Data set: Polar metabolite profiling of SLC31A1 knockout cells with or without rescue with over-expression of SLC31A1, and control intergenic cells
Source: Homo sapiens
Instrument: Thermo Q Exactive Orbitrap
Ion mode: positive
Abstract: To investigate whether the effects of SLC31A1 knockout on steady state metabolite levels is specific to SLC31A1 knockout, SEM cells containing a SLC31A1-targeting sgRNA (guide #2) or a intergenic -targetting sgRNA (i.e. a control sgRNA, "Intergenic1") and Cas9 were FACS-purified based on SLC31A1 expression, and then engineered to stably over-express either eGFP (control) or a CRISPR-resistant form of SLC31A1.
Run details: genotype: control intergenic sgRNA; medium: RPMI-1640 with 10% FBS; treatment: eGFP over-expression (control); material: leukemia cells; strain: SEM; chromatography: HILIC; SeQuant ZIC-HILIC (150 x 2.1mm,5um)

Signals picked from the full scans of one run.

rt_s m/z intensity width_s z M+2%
645 314.108 2.5e5 18 - -
645 504.965 1.8e5 13 - -
647 218.125 4.7e5 13 - -
647 76.076 3.7e5 24 - -
647 128.034 2.6e5 61 - -
647 243.026 2.0e5 13 - -
647 239.070 2.0e5 13 - -
647 500.023 1.8e5 14 - -
647 199.035 1.5e5 10 - -
647 203.007 1.4e5 11 - -
648 150.998 3.5e5 14 - -
648 336.023 3.2e5 26 - -
648 142.948 2.4e5 13 - -
648 711.794 2.0e5 11 - -
648 988.515 1.6e5 22 - -
648 283.019 1.5e5 11 - -
650 335.074 1.0e6 11 1 -
650 222.982 2.7e5 14 - -
650 228.050 2.6e5 14 - -
650 475.096 2.2e5 19 - -
650 357.056 1.9e5 8 - -
650 830.259 1.6e5 10 - -
651 260.197 5.9e5 18 - -
651 766.932 3.8e5 32 - -
653 248.088 6.5e5 13 - -
653 171.040 5.5e5 13 - -
653 290.146 5.1e5 13 - -
653 184.065 4.9e5 22 - -
653 830.425 3.9e5 14 3 -
653 767.009 3.2e5 11 - -
653 184.067 3.1e5 22 - -
653 170.058 3.1e5 18 - -
653 712.151 3.1e5 16 - -
653 129.066 2.9e5 86 - -
653 261.121 2.5e5 48 - -
653 105.066 1.7e5 50 - -
653 217.082 1.7e5 46 - -
655 223.075 2.3e6 10 - -
655 234.077 8.7e5 13 - -
655 203.052 5.3e5 10 - -
655 391.102 3.4e5 6 - -
655 823.261 3.2e5 22 - -
655 304.161 3.1e5 10 - -
655 293.098 2.1e5 21 - -
655 234.061 2.0e5 24 - -
655 262.139 1.9e5 10 - -
655 262.026 1.8e5 6 - -
655 245.027 1.4e5 8 - -
655 246.061 1.4e5 16 - -
655 988.713 1.3e5 19 - -
656 766.623 4.7e5 27 - -
656 766.854 3.1e5 32 - -
656 161.056 1.5e5 29 - -
656 389.130 1.5e5 10 - -
658 617.698 1.1e6 21 1 -
658 823.429 7.4e5 30 3 -
658 618.450 7.1e5 29 - -
658 205.155 6.5e5 14 - -
658 830.591 4.6e5 34 - -
658 906.008 2.9e5 16 - -
658 189.123 2.6e5 143 - -
658 988.314 2.2e5 32 - -
658 988.113 2.2e5 29 - -
658 649.931 1.6e5 14 - -
659 617.823 2.2e6 24 2 -
659 710.035 1.5e6 10 1 19
659 705.797 1.0e6 18 1 -
659 194.085 9.2e5 37 1 -
659 706.656 8.7e5 30 - -
659 627.949 8.1e5 16 1 18
659 447.067 7.8e5 13 - -
659 766.777 7.1e5 11 - -
659 238.055 6.8e5 13 - -
659 194.118 6.4e5 433 - -
659 324.059 5.0e5 14 - -
659 746.098 4.1e5 14 - -
659 172.116 3.8e5 242 - -
659 830.341 3.0e5 19 3 -
659 142.123 2.7e5 458 - -
659 824.264 2.6e5 21 - -
659 708.224 2.1e5 21 - -
659 186.160 2.1e5 155 - -
659 706.942 1.7e5 30 - -
659 105.074 1.7e5 119 - -
659 244.066 1.5e5 13 - -
659 360.140 1.5e5 14 - -
659 285.094 1.4e5 14 - -
661 706.370 2.2e6 27 - -
661 706.513 1.2e6 32 - -
661 823.930 6.0e5 27 - -
661 830.508 5.2e5 32 3 -
661 618.575 4.3e5 18 - -
661 192.050 4.2e5 18 - -
661 348.070 3.2e5 27 - -
661 906.190 2.9e5 29 - -
661 830.926 2.1e5 21 - -
661 906.100 1.8e5 26 - -
661 154.097 1.8e5 51 - -
661 713.365 1.7e5 14 - -
661 97.991 1.3e5 14 - -
663 546.999 1.3e6 14 1 19
663 567.970 6.5e5 16 1 -
663 273.037 5.8e5 14 - -
663 766.700 5.1e5 13 - -
663 346.124 3.9e5 16 - -
663 712.007 3.6e5 21 - -
663 766.546 3.5e5 16 - -
663 139.018 2.8e5 19 - -
663 212.084 2.3e5 35 - -
663 761.589 2.0e5 35 - -
663 720.367 1.9e5 21 - -
663 905.825 1.7e5 35 - -
663 619.822 1.7e5 19 - -
663 124.041 1.6e5 13 - -
664 705.940 2.2e6 29 - -
664 823.596 9.0e5 32 - -
664 551.952 8.3e5 16 1 24
664 508.042 5.1e5 13 - -
664 507.963 4.6e5 16 - -
664 525.030 4.4e5 16 - -
664 563.922 3.8e5 16 - -
664 711.866 2.9e5 16 2 -
664 708.511 2.8e5 24 - -
664 553.060 2.6e5 14 - -
664 560.925 2.5e5 13 - -
664 212.106 2.5e5 27 - -
664 533.999 2.5e5 16 - -
664 830.258 2.1e5 13 - -
664 313.176 2.0e5 136 - -
664 619.948 1.9e5 21 - -
664 565.918 1.7e5 16 - -
664 586.977 1.5e5 11 - -
666 164.128 6.7e5 30 - -
666 611.977 3.5e5 14 - -
666 905.919 2.9e5 11 - -
666 766.469 2.4e5 37 - -
666 545.960 2.3e5 16 - -
666 213.094 1.8e5 29 - -
666 620.073 1.7e5 32 - -
666 580.949 1.5e5 11 - -
666 601.952 1.4e5 11 - -
667 281.099 5.3e5 22 - -
667 711.936 2.5e5 45 - -
667 212.103 2.1e5 26 - -
667 708.797 1.4e5 11 - -
669 912.004 1.5e5 10 - -
669 196.170 1.5e5 155 - -
669 987.912 1.4e5 19 - -
671 737.994 5.2e5 13 1 27
671 567.062 3.4e5 14 - -
671 759.977 2.2e5 16 - -
671 708.368 2.2e5 26 - -
671 620.199 2.1e5 8 - -
671 270.083 2.0e5 21 - -
671 97.029 1.9e5 14 - -
671 212.086 1.5e5 11 - -
672 176.037 1.8e5 10 - -
672 222.061 1.6e5 14 - -
672 411.029 1.6e5 8 - -
672 335.037 1.6e5 6 - -
672 261.072 1.6e5 45 - -
674 210.061 1.7e6 10 1 -
674 589.044 8.2e5 11 1 -
674 266.088 5.0e5 30 - -
674 426.991 3.0e5 13 - -
674 308.098 2.8e5 19 - -
674 344.109 1.9e5 14 - -
674 442.063 1.6e5 6 - -
674 366.096 1.5e5 8 - -
674 279.071 1.4e5 14 - -
674 137.071 1.3e5 80 - -
675 236.076 7.6e5 13 - -
675 206.066 6.3e5 14 - -
675 319.063 5.3e5 13 - -
675 369.100 3.7e5 10 - -
675 231.011 3.4e5 16 - -
675 342.139 3.0e5 13 - -
675 352.321 2.5e5 170 - -
675 611.026 2.5e5 10 - -
675 252.071 1.9e5 30 - -
675 100.039 1.6e5 29 - -
675 282.083 1.5e5 35 - -
675 699.502 1.5e5 13 - -
675 118.050 1.4e5 16 - -
675 226.056 1.3e5 6 - -
677 252.993 8.5e5 32 - -
677 140.082 5.5e5 35 - -
677 231.061 3.3e5 14 - -
677 186.149 1.5e5 448 - -
677 126.091 1.5e5 83 - -
677 223.046 1.4e5 8 - -
678 175.144 1.3e6 14 1 -
678 319.113 8.7e5 13 1 -
678 191.066 6.2e5 13 - -
678 744.083 5.5e5 14 1 -
680 303.047 5.1e5 16 - -
680 137.059 3.7e5 51 - -
680 172.060 2.8e5 14 - -
680 829.255 2.7e5 18 - -
680 341.095 2.7e5 11 - -
680 482.997 2.6e5 26 - -
680 95.060 2.1e5 278 - -
680 140.143 2.1e5 64 - -
680 364.065 1.8e5 10 - -
680 136.087 1.5e5 120 - -
682 244.022 1.3e5 10 - -
683 177.051 9.0e5 13 - -
685 709.649 1.5e6 39 1 -
685 199.032 9.8e5 11 - -
685 621.570 9.5e5 29 - -
685 134.045 5.8e5 13 - -
685 287.087 5.1e5 11 - -
685 408.161 3.5e5 13 - -
685 829.092 2.6e5 32 - -
685 150.998 2.2e5 14 - -
685 143.118 1.5e5 58 - -
686 362.119 1.5e6 13 1 -
686 827.756 1.2e6 34 1 -
686 621.194 1.0e6 35 2 -
686 993.306 5.9e5 34 - -
686 161.128 5.5e5 43 - -
686 631.171 5.2e5 8 - -
686 375.115 5.1e5 13 - -
686 144.102 3.7e5 58 - -
686 994.108 3.3e5 31 - -
686 621.820 3.2e5 37 - -
686 431.102 3.0e5 13 - -
686 434.106 2.9e5 11 - -
686 436.193 2.9e5 13 - -
686 158.045 2.0e5 16 - -
686 217.129 1.8e5 43 - -
686 427.095 1.6e5 13 - -
686 623.319 1.5e5 11 - -
686 269.077 1.4e5 10 - -
686 78.881 1.4e5 37 - -
688 710.508 1.5e6 34 - -
688 993.507 6.0e5 35 - -
688 621.069 4.4e5 32 - -
688 832.087 2.1e5 11 - -
688 621.946 2.0e5 24 - -
688 78.897 1.5e5 31 - -
690 484.277 1.1e6 18 1 -
691 830.924 2.7e5 27 1 -
691 766.932 1.4e5 10 - -
691 469.058 1.3e5 21 - -
693 828.591 1.8e6 37 1 -
693 993.707 6.3e5 39 - -
693 404.025 5.2e5 13 - -
693 181.008 5.2e5 35 - -
693 993.907 4.9e5 31 - -
693 356.967 1.8e5 35 - -
695 621.444 1.3e6 40 - -
695 712.077 3.5e5 31 - -
695 274.975 1.7e5 29 - -
695 313.064 1.5e5 11 - -
696 621.319 1.2e6 45 - -
696 829.422 2.1e5 32 - -
696 262.139 1.3e5 10 - -
698 238.056 7.6e5 10 - -
698 290.146 6.0e5 13 - -
698 710.793 4.3e5 21 - -
698 712.220 4.0e5 26 - -
698 994.308 2.3e5 26 - -
698 161.079 2.0e5 29 - -
698 712.794 1.7e5 13 - -
698 711.078 1.4e5 40 - -
699 260.040 5.4e5 11 - -
699 127.061 2.3e5 120 - -
699 993.106 2.2e5 27 - -
701 830.756 3.8e5 21 1 -
703 160.076 1.6e6 39 - -
703 712.363 3.2e5 26 - -
703 191.139 1.7e5 24 - -
703 711.221 1.5e5 24 - -
703 831.256 1.5e5 21 3 -
704 129.139 4.1e5 27 - -
706 89.107 5.0e5 29 - -
706 205.155 4.2e5 15 - -
706 177.102 3.3e5 42 - -
706 467.997 1.9e5 15 - -
706 128.953 1.3e5 21 - -
707 343.085 4.2e5 13 - -
707 712.507 2.4e5 45 - -
707 831.089 2.1e5 31 - -
707 340.081 1.9e5 13 - -
709 344.109 4.1e5 15 - -
711 333.043 2.0e5 11 - -
711 746.099 1.5e5 11 - -
712 238.038 4.3e5 11 - -
712 261.022 1.5e5 10 - -
714 248.077 6.0e5 13 - -
714 268.066 4.3e5 16 - -
714 144.987 3.7e5 13 - -
714 252.071 1.8e5 11 - -
716 454.097 1.7e5 13 - -
716 224.998 1.7e5 14 - -
716 635.142 1.4e5 13 - -
717 277.103 1.0e6 14 1 -
717 238.056 4.1e5 14 - -
717 278.087 3.3e5 13 - -
717 259.092 3.1e5 14 - -
717 616.163 2.4e5 14 - -
719 613.160 1.5e6 14 1 10
719 619.167 9.5e5 14 1 -
719 141.051 2.4e5 18 - -
719 590.090 1.5e5 14 - -
719 82.014 1.4e5 14 - -
720 262.051 1.9e6 21 - -
720 123.040 1.7e6 16 1 13
720 164.067 1.1e6 18 1 14
720 195.025 7.3e5 11 - -
720 156.991 4.3e5 14 - -
720 228.975 3.8e5 11 - -
720 217.045 2.2e5 11 - -
720 236.051 2.2e5 10 - -
720 158.986 2.0e5 11 - -
720 289.066 1.9e5 18 - -
720 322.077 1.9e5 18 - -
720 127.050 1.6e5 137 - -
720 229.191 1.3e5 258 - -
722 239.139 1.8e6 450 1 -
722 226.180 5.4e5 441 1 -
722 706.370 3.6e5 10 - -
722 212.164 2.8e5 448 - -
722 244.191 2.7e5 420 - -
722 686.972 1.9e5 13 - -
722 280.066 1.8e5 16 - -
722 270.002 1.7e5 11 - -
722 708.954 1.4e5 8 - -
722 230.971 1.4e5 10 - -
722 181.061 1.4e5 128 - -
722 259.056 1.3e5 36 - -
724 263.087 2.0e6 15 1 -
724 139.123 2.0e6 244 - -
724 228.196 1.7e6 449 - -
724 284.197 8.4e5 164 1 -
724 308.091 4.6e5 10 - -
724 268.104 4.2e5 189 - -
724 198.112 2.5e5 448 - -
724 193.134 2.3e5 450 - -
724 254.175 2.1e5 133 - -
724 428.276 2.1e5 140 - -
724 214.099 1.8e5 19 - -
724 212.106 1.5e5 21 - -
724 134.966 1.4e5 15 - -
724 212.087 1.3e5 21 - -
725 111.092 2.1e6 224 - -
725 523.972 1.3e6 13 1 10
725 245.077 9.2e5 13 1 -
725 506.959 8.5e5 15 - -
725 249.072 6.9e5 13 - -
725 524.956 6.2e5 13 - -
725 505.070 5.9e5 10 - -
725 528.941 3.7e5 16 - -
725 73.076 2.8e5 11 - -
725 564.998 2.5e5 10 - -
725 569.954 2.3e5 15 - -
725 338.342 1.7e5 21 - -
725 522.933 1.6e5 15 - -
727 444.032 1.1e6 16 1 -
727 261.072 2.3e5 11 - -
727 990.918 1.4e5 11 - -
727 400.244 1.4e5 78 - -
728 528.926 2.9e5 15 1 -
730 279.159 1.9e5 445 - -
732 155.081 2.4e5 50 - -
733 310.009 1.8e5 16 - -
735 142.938 2.6e5 11 - -
735 164.920 1.5e5 11 - -
736 273.254 2.1e5 237 - -
738 341.003 2.1e5 16 - -
738 215.016 2.0e5 11 - -
738 322.993 1.7e5 16 - -
738 289.980 1.6e5 11 - -
738 256.030 1.5e5 11 - -
740 369.250 1.5e6 23 1 -
740 364.203 6.0e5 16 2 -
740 185.128 3.1e5 26 - -
740 220.183 1.7e5 454 - -
740 297.057 1.6e5 13 - -
741 112.050 4.2e5 10 - -
745 507.960 2.8e5 15 - -
746 505.960 1.8e6 15 - -
746 546.988 4.8e5 15 1 11
746 527.941 3.7e5 16 - -
746 343.234 3.7e5 21 - -
746 522.988 3.1e5 16 1 -
749 606.085 2.2e5 13 - -
753 191.139 1.8e5 15 - -
753 91.050 1.4e5 26 - -
754 328.075 5.8e5 10 - -
754 306.093 5.0e5 13 - -
754 122.081 1.4e5 109 - -
756 115.087 1.4e6 16 1 -
756 85.076 2.0e5 459 - -
761 112.112 5.2e5 31 - -
761 189.135 2.8e5 19 - -
761 283.957 1.6e5 29 - -
761 250.178 1.4e5 36 - -
762 129.139 1.4e6 26 1 -
